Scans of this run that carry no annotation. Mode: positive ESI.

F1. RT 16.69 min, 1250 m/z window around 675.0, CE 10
737.56 | 20
693.53 | 35
649.50 | 51
619.49 | 30
606.48 | 21
605.47 | 62
575.46 | 38
562.45 | 25
561.44 | 78
531.43 | 54
518.42 | 23
517.41 | 81
501.38 | 23
488.40 | 24
487.40 | 85
474.39 | 24
473.38 | 86
457.35 | 22
444.37 | 25
443.37 | 100
429.35 | 42
413.32 | 21
399.34 | 68
371.19 | 28
355.31 | 40
341.29 | 36
184.09 | 37
133.10 | 35

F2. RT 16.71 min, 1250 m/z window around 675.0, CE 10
737.56 | 27
693.53 | 38
663.52 | 22
649.50 | 46
619.49 | 38
605.47 | 63
575.46 | 48
562.45 | 22
561.44 | 71
545.41 | 25
532.43 | 21
531.43 | 69
518.42 | 24
517.41 | 84
501.38 | 29
488.40 | 27
487.40 | 95
473.38 | 64
457.35 | 23
444.37 | 26
443.37 | 100
429.35 | 36
399.34 | 66
371.19 | 27
355.31 | 39
341.29 | 42
184.09 | 36
133.10 | 36

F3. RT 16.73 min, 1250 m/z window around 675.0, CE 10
737.56 | 28
693.53 | 37
663.52 | 28
649.50 | 48
619.49 | 50
605.47 | 60
589.44 | 25
575.46 | 62
562.45 | 25
561.44 | 78
545.41 | 29
532.43 | 25
531.43 | 83
517.41 | 72
501.38 | 32
488.40 | 28
487.40 | 100
473.38 | 50
444.37 | 25
443.37 | 96
429.35 | 30
399.34 | 72
385.32 | 40
371.19 | 28
355.31 | 38
341.29 | 26
184.09 | 40
133.10 | 38

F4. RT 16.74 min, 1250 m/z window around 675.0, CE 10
737.56 | 27
707.55 | 24
693.53 | 36
663.52 | 36
649.50 | 45
619.49 | 62
605.47 | 65
576.46 | 25
575.46 | 75
562.45 | 23
561.44 | 71
532.43 | 27
531.43 | 87
517.41 | 53
501.38 | 25
488.40 | 27
487.40 | 100
473.38 | 42
444.37 | 25
443.37 | 96
429.35 | 29
399.34 | 74
385.32 | 86
374.33 | 37
371.19 | 27
355.31 | 33
184.09 | 43
133.10 | 38

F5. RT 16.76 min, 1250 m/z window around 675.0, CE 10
737.56 | 28
707.55 | 32
693.53 | 36
663.52 | 46
649.50 | 54
620.49 | 28
619.49 | 76
605.47 | 64
576.46 | 27
575.46 | 83
561.44 | 54
532.43 | 29
531.43 | 90
522.64 | 58
517.41 | 43
488.40 | 27
487.40 | 97
473.38 | 36
444.37 | 26
443.37 | 100
429.35 | 51
399.34 | 74
385.32 | 78
374.33 | 49
371.19 | 25
355.31 | 29
184.09 | 45
133.10 | 40

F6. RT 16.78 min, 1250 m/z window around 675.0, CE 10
751.58 | 23
737.56 | 24
707.55 | 33
693.53 | 35
663.52 | 46
649.50 | 41
620.49 | 24
619.49 | 70
605.47 | 39
576.46 | 23
575.46 | 69
561.44 | 34
532.43 | 22
531.43 | 71
522.64 | 43
517.41 | 30
488.40 | 22
487.40 | 79
473.38 | 30
444.37 | 22
443.37 | 85
430.36 | 25
429.35 | 100
399.34 | 56
385.32 | 33
374.33 | 33
184.09 | 35
133.10 | 33

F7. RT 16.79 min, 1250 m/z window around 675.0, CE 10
751.58 | 26
737.56 | 25
707.55 | 36
693.53 | 29
663.52 | 46
649.50 | 28
620.49 | 22
619.49 | 63
605.47 | 28
576.46 | 20
575.46 | 63
561.44 | 27
532.43 | 20
531.43 | 66
522.64 | 25
517.41 | 26
488.40 | 22
487.40 | 80
473.38 | 62
444.37 | 20
443.37 | 80
430.36 | 24
429.35 | 100
399.34 | 46
385.32 | 20
371.19 | 19
184.09 | 32
133.10 | 30

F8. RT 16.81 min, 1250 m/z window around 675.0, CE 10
795.61 | 16
751.58 | 24
737.56 | 17
707.55 | 32
693.53 | 17
663.52 | 39
649.50 | 18
620.49 | 18
619.49 | 50
605.47 | 19
576.46 | 17
575.46 | 51
561.44 | 21
532.43 | 18
531.43 | 58
517.41 | 33
488.40 | 19
487.40 | 68
474.39 | 25
473.38 | 100
444.37 | 15
443.37 | 62
429.35 | 44
399.34 | 32
371.19 | 15
227.22 | 17
184.09 | 26
133.10 | 23

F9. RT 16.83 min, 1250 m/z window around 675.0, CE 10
795.61 | 22
751.58 | 31
707.55 | 38
707.46 | 32
663.52 | 46
649.50 | 18
620.49 | 21
619.49 | 57
605.47 | 21
576.46 | 21
575.46 | 64
561.44 | 34
532.43 | 22
531.43 | 72
518.42 | 27
517.41 | 95
488.40 | 22
487.40 | 79
474.39 | 25
473.38 | 100
444.37 | 17
443.37 | 67
429.35 | 31
399.34 | 35
371.19 | 18
227.22 | 20
184.09 | 32
133.10 | 30

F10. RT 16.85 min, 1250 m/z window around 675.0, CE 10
795.61 | 21
751.58 | 29
708.46 | 30
707.55 | 33
707.46 | 73
663.52 | 43
649.50 | 17
620.49 | 20
619.49 | 57
605.47 | 31
576.46 | 21
575.46 | 65
562.45 | 25
561.44 | 81
532.43 | 21
531.43 | 69
518.42 | 28
517.41 | 100
488.40 | 20
487.40 | 70
473.38 | 47
443.37 | 53
429.35 | 23
399.34 | 29
371.19 | 17
355.31 | 18
184.09 | 30
133.10 | 28

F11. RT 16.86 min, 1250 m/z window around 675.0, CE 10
795.61 | 21
751.58 | 29
708.46 | 21
707.55 | 36
707.46 | 51
664.52 | 17
663.52 | 47
649.50 | 31
620.49 | 21
619.49 | 59
606.48 | 25
605.47 | 74
576.46 | 22
575.46 | 65
562.45 | 31
561.45 | 100
532.43 | 20
531.43 | 65
517.41 | 56
488.40 | 17
487.40 | 60
473.38 | 31
443.37 | 47
429.35 | 18
399.34 | 29
355.31 | 17
184.09 | 28
133.10 | 28

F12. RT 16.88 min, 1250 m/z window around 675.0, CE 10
795.61 | 25
751.58 | 37
737.56 | 19
707.55 | 46
707.46 | 24
693.53 | 39
664.52 | 22
663.52 | 58
650.51 | 28
649.50 | 78
620.49 | 24
619.49 | 69
606.48 | 34
605.47 | 100
576.46 | 24
575.46 | 72
562.45 | 22
561.44 | 69
532.43 | 20
531.43 | 65
517.41 | 38
487.40 | 60
473.38 | 28
443.37 | 49
429.35 | 19
399.34 | 37
184.09 | 38
133.10 | 32

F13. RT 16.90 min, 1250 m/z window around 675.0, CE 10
795.61 | 37
781.59 | 29
751.58 | 51
737.56 | 58
709.51 | 24
708.55 | 24
707.55 | 62
694.54 | 35
693.53 | 92
664.52 | 27
663.52 | 74
650.51 | 36
649.50 | 100
620.49 | 29
619.49 | 82
606.48 | 26
605.47 | 75
576.46 | 26
575.46 | 81
561.44 | 51
531.43 | 72
517.41 | 37
487.40 | 68
473.38 | 31
443.37 | 62
399.34 | 49
184.09 | 52
133.10 | 41

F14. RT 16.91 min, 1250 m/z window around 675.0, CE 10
839.64 | 33
825.62 | 45
795.61 | 49
782.60 | 34
781.59 | 76
751.58 | 66
738.57 | 40
737.56 | 100
707.55 | 79
694.54 | 37
693.53 | 94
664.52 | 33
663.52 | 88
659.34 | 70
649.50 | 73
620.49 | 33
619.49 | 93
605.47 | 58
575.46 | 90
561.44 | 50
531.43 | 84
517.41 | 42
487.40 | 83
473.38 | 34
443.37 | 88
399.34 | 59
184.09 | 65
133.10 | 53

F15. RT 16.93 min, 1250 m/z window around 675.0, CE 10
913.68 | 23
869.65 | 34
839.64 | 23
825.62 | 44
795.61 | 32
782.60 | 21
781.59 | 48
751.58 | 42
737.56 | 44
707.55 | 49
693.53 | 35
663.52 | 54
660.35 | 37
659.34 | 100
649.50 | 30
637.36 | 42
619.49 | 55
605.47 | 30
581.29 | 33
575.46 | 55
561.44 | 27
531.43 | 51
517.41 | 24
487.40 | 60
443.37 | 64
399.34 | 38
184.09 | 49
133.10 | 35

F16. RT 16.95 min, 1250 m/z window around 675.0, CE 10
957.71 | 35
913.68 | 41
869.65 | 44
839.64 | 32
825.62 | 42
795.61 | 42
781.59 | 39
751.58 | 54
737.56 | 37
707.55 | 62
693.53 | 34
663.52 | 68
660.34 | 32
659.34 | 86
649.50 | 35
637.36 | 37
619.49 | 71
605.47 | 36
575.46 | 74
561.44 | 36
531.43 | 80
517.41 | 33
487.40 | 100
443.37 | 86
399.34 | 55
355.31 | 40
184.09 | 68
133.10 | 52

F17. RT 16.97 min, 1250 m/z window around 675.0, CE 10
957.71 | 26
839.64 | 28
795.61 | 39
751.58 | 49
737.56 | 27
707.55 | 54
693.53 | 28
663.52 | 62
659.34 | 31
649.50 | 31
619.49 | 70
605.47 | 34
576.46 | 28
575.46 | 80
561.44 | 33
532.43 | 29
531.43 | 92
517.41 | 29
488.40 | 27
487.40 | 100
473.38 | 26
443.37 | 85
399.34 | 55
371.19 | 26
355.31 | 55
184.09 | 71
177.13 | 26
133.10 | 51

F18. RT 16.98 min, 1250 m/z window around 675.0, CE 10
839.64 | 26
795.61 | 38
751.58 | 46
707.55 | 54
693.53 | 27
664.52 | 25
663.52 | 66
649.50 | 28
620.49 | 30
619.49 | 81
605.47 | 32
576.46 | 33
575.46 | 99
561.44 | 31
532.43 | 32
531.43 | 100
517.41 | 31
488.40 | 27
487.40 | 100
473.38 | 27
444.38 | 25
443.37 | 93
399.34 | 83
371.19 | 29
355.31 | 55
184.09 | 79
177.13 | 27
133.10 | 51

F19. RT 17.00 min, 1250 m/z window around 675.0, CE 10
795.61 | 27
751.58 | 36
731.52 | 25
707.55 | 46
664.52 | 23
663.52 | 60
620.49 | 26
619.49 | 73
605.47 | 24
576.46 | 26
575.46 | 80
561.44 | 24
551.68 | 30
550.68 | 70
532.43 | 22
531.43 | 74
517.41 | 22
488.40 | 22
487.40 | 79
473.38 | 22
443.37 | 74
400.34 | 24
399.34 | 100
371.19 | 23
355.31 | 35
255.25 | 23
184.09 | 61
133.10 | 39

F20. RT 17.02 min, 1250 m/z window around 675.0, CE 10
819.58 | 20
795.61 | 23
775.55 | 29
751.58 | 32
731.52 | 23
707.55 | 41
664.52 | 19
663.52 | 49
620.49 | 20
619.49 | 54
576.46 | 18
575.46 | 56
561.44 | 17
551.68 | 28
550.68 | 63
531.43 | 55
487.40 | 58
444.37 | 26
443.37 | 100
427.34 | 29
400.34 | 19
399.34 | 82
371.19 | 17
355.31 | 28
256.28 | 86
255.25 | 25
184.09 | 47
133.10 | 29

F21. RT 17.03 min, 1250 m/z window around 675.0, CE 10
863.61 | 20
839.64 | 12
819.58 | 25
795.61 | 18
775.55 | 20
751.58 | 24
707.55 | 28
664.52 | 12
663.52 | 31
620.49 | 12
619.49 | 33
576.46 | 12
575.46 | 35
550.67 | 27
531.43 | 35
488.40 | 14
487.40 | 50
471.37 | 18
444.38 | 25
443.37 | 100
427.34 | 18
399.34 | 44
355.31 | 18
257.29 | 16
256.28 | 85
255.25 | 24
184.09 | 32
133.10 | 20

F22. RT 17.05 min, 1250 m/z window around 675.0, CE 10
951.66 | 16
907.64 | 23
864.61 | 12
863.61 | 25
839.64 | 14
819.57 | 19
795.61 | 18
751.58 | 22
707.55 | 25
663.52 | 30
620.49 | 12
619.49 | 33
575.46 | 35
550.68 | 19
532.43 | 13
531.43 | 44
515.40 | 17
488.40 | 22
487.40 | 83
471.37 | 32
444.37 | 25
443.37 | 100
399.34 | 42
355.31 | 16
256.28 | 42
255.25 | 31
184.09 | 33
133.10 | 22

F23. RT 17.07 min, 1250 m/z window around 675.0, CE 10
995.69 | 15
951.66 | 20
907.63 | 19
863.60 | 15
839.64 | 13
795.61 | 18
751.58 | 23
707.55 | 28
663.52 | 32
619.49 | 36
576.46 | 16
575.46 | 50
559.43 | 20
550.67 | 14
532.43 | 22
531.43 | 74
515.40 | 39
488.40 | 28
487.40 | 100
471.37 | 25
444.37 | 22
443.37 | 88
399.34 | 49
355.31 | 16
256.28 | 18
255.25 | 39
184.09 | 42
133.10 | 27

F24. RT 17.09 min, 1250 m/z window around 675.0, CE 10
839.64 | 15
795.61 | 20
751.58 | 24
707.55 | 31
663.52 | 40
647.49 | 20
620.49 | 19
619.49 | 57
603.46 | 31
576.46 | 26
575.46 | 80
559.43 | 44
532.43 | 28
531.43 | 92
515.40 | 40
488.40 | 26
487.40 | 95
471.37 | 19
444.37 | 26
443.37 | 100
427.34 | 15
399.34 | 44
355.31 | 17
255.25 | 48
184.09 | 52
177.13 | 15
133.10 | 32
89.07 | 15

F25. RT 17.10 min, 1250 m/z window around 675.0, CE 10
795.61 | 20
751.58 | 28
735.55 | 19
707.55 | 39
691.52 | 34
664.52 | 22
663.52 | 56
648.49 | 18
647.49 | 48
620.49 | 26
619.49 | 75
603.46 | 46
576.46 | 28
575.46 | 85
559.43 | 36
532.43 | 24
531.43 | 81
515.40 | 24
488.40 | 25
487.40 | 91
444.37 | 26
443.37 | 100
399.34 | 41
255.25 | 59
184.09 | 54
177.13 | 16
133.10 | 35
89.07 | 16

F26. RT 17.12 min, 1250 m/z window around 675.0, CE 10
795.60 | 25
779.58 | 34
751.57 | 40
736.55 | 20
735.55 | 49
708.55 | 20
707.55 | 53
692.52 | 22
691.52 | 57
664.52 | 23
663.52 | 65
647.49 | 49
620.49 | 25
619.49 | 73
603.46 | 30
576.46 | 25
575.46 | 74
559.43 | 21
532.43 | 24
531.43 | 79
488.41 | 27
487.40 | 100
444.37 | 23
443.37 | 88
399.34 | 38
255.25 | 78
184.09 | 56
133.10 | 38

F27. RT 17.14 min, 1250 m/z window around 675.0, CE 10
867.64 | 23
839.62 | 27
823.61 | 37
795.60 | 33
779.58 | 48
751.58 | 43
735.55 | 49
708.55 | 22
707.55 | 55
691.52 | 39
664.52 | 23
663.52 | 62
647.49 | 31
620.49 | 26
619.49 | 72
576.46 | 28
575.46 | 87
532.43 | 29
531.43 | 96
515.40 | 21
488.40 | 28
487.40 | 100
444.37 | 26
443.37 | 97
399.34 | 36
255.25 | 78
184.09 | 65
133.10 | 41

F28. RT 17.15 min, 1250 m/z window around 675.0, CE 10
867.64 | 20
839.64 | 19
823.61 | 25
795.60 | 29
779.58 | 27
751.58 | 39
735.55 | 24
708.55 | 19
707.55 | 48
691.52 | 19
664.52 | 22
663.52 | 62
647.49 | 19
620.49 | 28
619.49 | 78
576.46 | 28
575.46 | 88
532.43 | 25
531.43 | 87
515.40 | 20
488.40 | 28
487.40 | 100
444.37 | 23
443.37 | 85
399.34 | 30
255.25 | 49
184.09 | 71
133.10 | 39

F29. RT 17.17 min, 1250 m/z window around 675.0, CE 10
839.64 | 20
795.61 | 28
752.58 | 18
751.58 | 43
708.55 | 22
707.55 | 56
664.52 | 25
663.52 | 70
647.49 | 17
620.49 | 28
619.49 | 79
576.46 | 29
575.46 | 90
532.43 | 30
531.43 | 100
515.40 | 20
488.40 | 28
487.40 | 100
471.37 | 19
444.37 | 20
443.37 | 71
427.34 | 19
399.34 | 29
255.25 | 27
184.09 | 92
177.13 | 17
133.10 | 38
89.07 | 18

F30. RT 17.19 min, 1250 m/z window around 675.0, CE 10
839.64 | 21
795.61 | 32
752.58 | 17
751.58 | 43
708.55 | 22
707.55 | 54
664.52 | 25
663.52 | 67
620.49 | 30
619.49 | 83
576.46 | 33
575.46 | 100
559.43 | 16
532.43 | 29
531.43 | 96
515.40 | 18
488.41 | 21
487.40 | 77
471.37 | 18
444.37 | 16
443.37 | 58
427.34 | 17
399.34 | 26
255.25 | 16
184.09 | 98
177.13 | 18
133.10 | 37
89.07 | 17

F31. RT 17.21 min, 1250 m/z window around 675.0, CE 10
839.64 | 23
795.61 | 33
752.58 | 19
751.58 | 46
708.55 | 25
707.55 | 63
679.50 | 17
664.52 | 32
663.52 | 83
620.49 | 34
619.49 | 98
576.46 | 32
575.46 | 95
532.43 | 24
531.43 | 76
524.42 | 26
488.40 | 18
487.40 | 66
471.37 | 16
443.37 | 54
427.34 | 17
399.34 | 27
282.30 | 43
184.09 | 100
177.13 | 17
133.10 | 36
104.12 | 17
89.07 | 16

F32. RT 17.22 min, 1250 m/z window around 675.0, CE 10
883.67 | 11
839.64 | 16
795.61 | 24
752.58 | 14
751.58 | 34
708.55 | 18
707.55 | 45
664.52 | 20
663.52 | 51
620.49 | 18
619.49 | 52
576.46 | 15
575.46 | 47
532.43 | 12
531.43 | 40
524.42 | 26
487.40 | 39
443.37 | 32
399.34 | 18
283.31 | 23
282.30 | 100
265.27 | 22
247.26 | 22
184.09 | 64
135.13 | 13
133.10 | 22
104.12 | 15
95.09 | 11

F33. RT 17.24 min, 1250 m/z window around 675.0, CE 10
839.64 | 12
795.61 | 18
752.58 | 9
751.58 | 24
708.55 | 11
707.55 | 27
664.52 | 11
663.52 | 30
620.49 | 11
619.49 | 31
576.46 | 10
575.46 | 30
531.43 | 28
524.41 | 17
487.40 | 28
443.37 | 24
399.34 | 15
283.31 | 23
282.30 | 100
265.27 | 23
247.26 | 21
184.09 | 51
135.13 | 12
133.10 | 15
121.11 | 10
104.12 | 9
97.11 | 10
95.09 | 10

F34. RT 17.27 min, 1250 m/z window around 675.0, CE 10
839.64 | 11
795.61 | 17
760.65 | 16
751.58 | 22
707.55 | 29
664.52 | 13
663.52 | 35
620.49 | 13
619.49 | 36
576.46 | 13
575.46 | 39
532.43 | 12
531.43 | 38
524.41 | 15
515.40 | 12
488.40 | 11
487.40 | 43
471.37 | 12
443.37 | 40
427.34 | 11
399.34 | 20
371.19 | 12
295.22 | 20
283.30 | 13
282.30 | 48
265.27 | 11
184.09 | 100
133.10 | 19

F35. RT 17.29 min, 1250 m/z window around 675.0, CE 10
795.61 | 13
761.65 | 9
760.65 | 19
751.58 | 18
707.55 | 22
664.52 | 11
663.52 | 28
620.49 | 11
619.49 | 31
576.46 | 11
575.46 | 35
532.43 | 11
531.43 | 37
524.41 | 11
515.40 | 12
488.40 | 11
487.40 | 39
471.37 | 12
443.37 | 32
427.34 | 11
415.27 | 10
399.34 | 16
371.19 | 11
295.22 | 24
283.30 | 10
282.30 | 29
184.09 | 100
133.10 | 16

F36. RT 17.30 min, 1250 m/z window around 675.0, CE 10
795.61 | 13
760.65 | 19
751.58 | 19
707.55 | 24
664.52 | 13
663.52 | 33
620.49 | 13
619.49 | 37
605.47 | 10
576.46 | 14
575.46 | 43
561.44 | 10
559.43 | 10
532.43 | 13
531.43 | 42
515.40 | 13
488.40 | 11
487.40 | 39
471.37 | 12
443.37 | 33
427.34 | 13
399.34 | 18
371.19 | 12
295.22 | 19
283.30 | 12
282.30 | 32
184.09 | 100
133.10 | 19

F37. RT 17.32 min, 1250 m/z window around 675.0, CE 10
795.61 | 15
760.65 | 19
751.58 | 20
708.55 | 11
707.55 | 27
664.52 | 14
663.52 | 35
620.49 | 14
619.49 | 40
605.47 | 10
576.46 | 13
575.46 | 40
561.44 | 11
532.43 | 11
531.43 | 38
517.41 | 10
515.40 | 12
487.40 | 36
471.37 | 13
443.37 | 33
427.34 | 12
399.34 | 18
371.19 | 13
295.22 | 12
283.30 | 12
282.30 | 29
184.09 | 100
133.10 | 19

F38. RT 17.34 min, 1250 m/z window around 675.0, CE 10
795.61 | 15
761.65 | 10
760.65 | 18
751.58 | 20
708.55 | 10
707.55 | 24
664.52 | 12
663.52 | 29
620.49 | 11
619.49 | 31
576.46 | 10
575.46 | 32
561.44 | 10
532.43 | 10
531.43 | 32
515.40 | 11
487.40 | 32
471.37 | 11
443.37 | 29
427.34 | 11
399.34 | 16
376.35 | 17
371.19 | 11
283.29 | 11
282.30 | 23
227.22 | 10
184.09 | 100
133.10 | 18

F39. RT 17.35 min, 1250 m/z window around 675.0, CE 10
795.61 | 13
761.65 | 11
760.65 | 21
751.58 | 17
707.55 | 20
664.52 | 10
663.52 | 26
620.49 | 10
619.49 | 27
605.47 | 10
576.46 | 9
575.46 | 29
561.44 | 10
531.43 | 30
515.40 | 10
487.40 | 30
471.37 | 10
443.37 | 27
427.34 | 10
399.34 | 15
376.35 | 20
371.19 | 12
283.29 | 10
282.30 | 18
270.30 | 18
227.22 | 10
184.09 | 100
133.10 | 16

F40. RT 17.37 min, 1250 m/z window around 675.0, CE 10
795.61 | 10
761.65 | 10
760.65 | 20
751.58 | 13
707.55 | 18
664.52 | 8
663.52 | 22
619.49 | 23
605.47 | 9
575.46 | 25
561.44 | 9
531.43 | 27
515.40 | 9
487.40 | 27
471.37 | 9
443.37 | 25
427.34 | 9
399.34 | 14
376.35 | 13
371.19 | 11
357.18 | 9
283.29 | 10
282.30 | 11
279.12 | 9
270.30 | 12
227.22 | 10
184.09 | 100
133.10 | 14

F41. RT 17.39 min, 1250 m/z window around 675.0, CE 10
795.61 | 10
761.65 | 11
760.65 | 20
751.58 | 13
707.55 | 17
664.52 | 9
663.52 | 22
619.49 | 23
605.47 | 9
575.46 | 26
561.44 | 9
531.43 | 26
517.41 | 9
515.40 | 9
487.40 | 28
473.38 | 8
471.37 | 9
443.37 | 26
427.34 | 9
399.34 | 14
385.21 | 9
371.19 | 12
357.18 | 10
283.29 | 10
279.12 | 9
227.22 | 9
184.09 | 100
133.10 | 15

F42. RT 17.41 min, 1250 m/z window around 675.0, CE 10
795.61 | 9
761.65 | 11
760.65 | 22
751.58 | 13
707.55 | 16
664.52 | 9
663.52 | 23
619.49 | 24
605.47 | 9
575.46 | 25
561.44 | 10
531.43 | 27
515.40 | 10
487.40 | 27
473.38 | 9
471.37 | 9
443.37 | 26
427.34 | 9
399.34 | 15
385.21 | 9
371.19 | 12
369.33 | 11
357.18 | 11
283.29 | 11
279.12 | 9
227.22 | 9
184.09 | 100
133.10 | 16

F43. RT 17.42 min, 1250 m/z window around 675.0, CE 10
795.61 | 9
761.65 | 12
760.65 | 22
751.58 | 12
707.55 | 16
663.52 | 22
647.50 | 9
619.49 | 22
605.47 | 9
575.46 | 26
561.44 | 10
531.43 | 26
515.40 | 10
487.40 | 28
471.37 | 10
443.37 | 25
427.34 | 9
413.36 | 19
399.34 | 14
385.21 | 9
371.19 | 12
369.33 | 14
357.18 | 12
283.29 | 11
279.12 | 10
227.22 | 10
184.09 | 100
133.10 | 15

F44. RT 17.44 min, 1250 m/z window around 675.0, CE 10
761.65 | 12
760.65 | 22
751.58 | 12
735.58 | 9
707.55 | 15
664.52 | 9
663.52 | 22
619.49 | 21
575.46 | 24
561.44 | 10
531.43 | 25
515.40 | 10
487.40 | 27
471.37 | 9
457.39 | 21
443.37 | 24
427.34 | 9
413.36 | 32
399.34 | 14
385.21 | 9
371.19 | 12
369.33 | 14
357.18 | 12
283.29 | 10
279.12 | 10
227.22 | 11
184.09 | 100
133.10 | 16

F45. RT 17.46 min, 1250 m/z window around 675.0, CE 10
761.65 | 12
760.65 | 22
751.57 | 11
735.58 | 10
707.55 | 14
663.52 | 20
619.49 | 20
575.46 | 22
561.44 | 10
545.44 | 11
531.43 | 23
515.40 | 9
501.42 | 21
487.40 | 25
458.39 | 12
457.39 | 43
443.37 | 23
413.36 | 31
399.34 | 13
385.21 | 9
371.19 | 12
369.33 | 11
357.18 | 12
283.29 | 10
279.12 | 9
227.22 | 11
184.09 | 100
133.10 | 15

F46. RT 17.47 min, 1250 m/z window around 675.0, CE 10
761.65 | 11
760.65 | 22
751.57 | 11
735.58 | 10
707.55 | 14
685.49 | 10
663.52 | 20
633.51 | 11
619.49 | 19
589.48 | 17
575.46 | 21
561.44 | 10
545.45 | 26
531.43 | 22
502.42 | 12
501.42 | 39
487.40 | 24
458.39 | 13
457.39 | 49
443.37 | 22
413.36 | 29
399.34 | 13
371.19 | 11
369.33 | 10
357.18 | 12
227.22 | 12
184.09 | 100
133.10 | 17

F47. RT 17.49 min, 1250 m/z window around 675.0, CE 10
761.65 | 12
760.65 | 23
721.56 | 12
707.55 | 13
677.54 | 18
663.52 | 20
633.51 | 25
619.49 | 19
590.48 | 11
589.48 | 32
575.46 | 21
561.44 | 11
546.45 | 12
545.45 | 38
531.43 | 21
502.42 | 13
501.42 | 44
489.44 | 14
487.40 | 23
458.39 | 13
457.39 | 48
443.37 | 22
413.36 | 24
399.34 | 12
357.18 | 12
227.22 | 12
184.09 | 100
133.10 | 21

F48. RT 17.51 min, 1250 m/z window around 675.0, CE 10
765.59 | 13
761.65 | 12
760.65 | 24
721.57 | 19
707.55 | 12
685.49 | 13
677.54 | 26
663.52 | 21
649.49 | 12
633.51 | 33
619.49 | 18
605.47 | 12
590.48 | 12
589.48 | 39
575.46 | 20
546.45 | 12
545.45 | 38
531.43 | 20
501.42 | 39
489.44 | 23
487.40 | 22
457.39 | 40
443.37 | 21
413.36 | 23
399.34 | 12
357.18 | 12
184.09 | 100
133.10 | 23

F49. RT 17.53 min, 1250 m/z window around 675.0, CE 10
765.59 | 14
761.65 | 12
760.65 | 24
721.57 | 21
707.55 | 12
685.49 | 15
677.54 | 27
663.51 | 22
649.49 | 12
634.51 | 12
633.51 | 33
619.49 | 18
590.48 | 12
589.48 | 37
575.46 | 19
545.45 | 35
531.43 | 21
501.42 | 33
489.44 | 15
487.40 | 21
457.39 | 36
443.37 | 20
413.36 | 25
399.34 | 12
357.18 | 12
227.22 | 12
184.09 | 100
133.10 | 23

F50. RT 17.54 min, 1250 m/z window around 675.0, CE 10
765.59 | 14
761.65 | 12
760.65 | 24
721.56 | 20
707.55 | 13
685.49 | 18
677.54 | 27
663.51 | 26
649.50 | 12
633.51 | 31
619.49 | 19
589.48 | 32
575.46 | 21
545.45 | 31
531.43 | 22
501.42 | 33
487.40 | 23
458.39 | 12
457.39 | 43
443.37 | 21
413.36 | 22
399.34 | 13
371.19 | 12
357.18 | 14
250.20 | 15
227.22 | 14
184.09 | 100
133.10 | 23

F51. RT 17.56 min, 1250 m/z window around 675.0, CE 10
765.59 | 12
761.65 | 12
760.65 | 24
721.56 | 17
707.55 | 13
685.49 | 21
677.54 | 22
663.51 | 27
633.51 | 26
619.49 | 18
605.47 | 11
589.48 | 31
575.46 | 20
545.45 | 33
531.43 | 21
501.42 | 35
487.40 | 21
457.39 | 38
443.37 | 21
413.36 | 21
399.34 | 12
371.19 | 12
357.18 | 14
250.20 | 18
227.22 | 15
221.19 | 12
184.09 | 100
133.10 | 21

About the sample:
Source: Homo sapiens
Instrument: Waters Xevo-G2-S
Extract: 80% methanol
Medium: TexMACS with IL-7, IL-15 and 3% human serum
Genotype: untransduced (no CAR)
Material: T cells
Clinical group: healthy donor
This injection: treatment: Untreated
Study: Metabolomic analysis of CAR T-cells and untransduced T-cells from healthy donor
Repository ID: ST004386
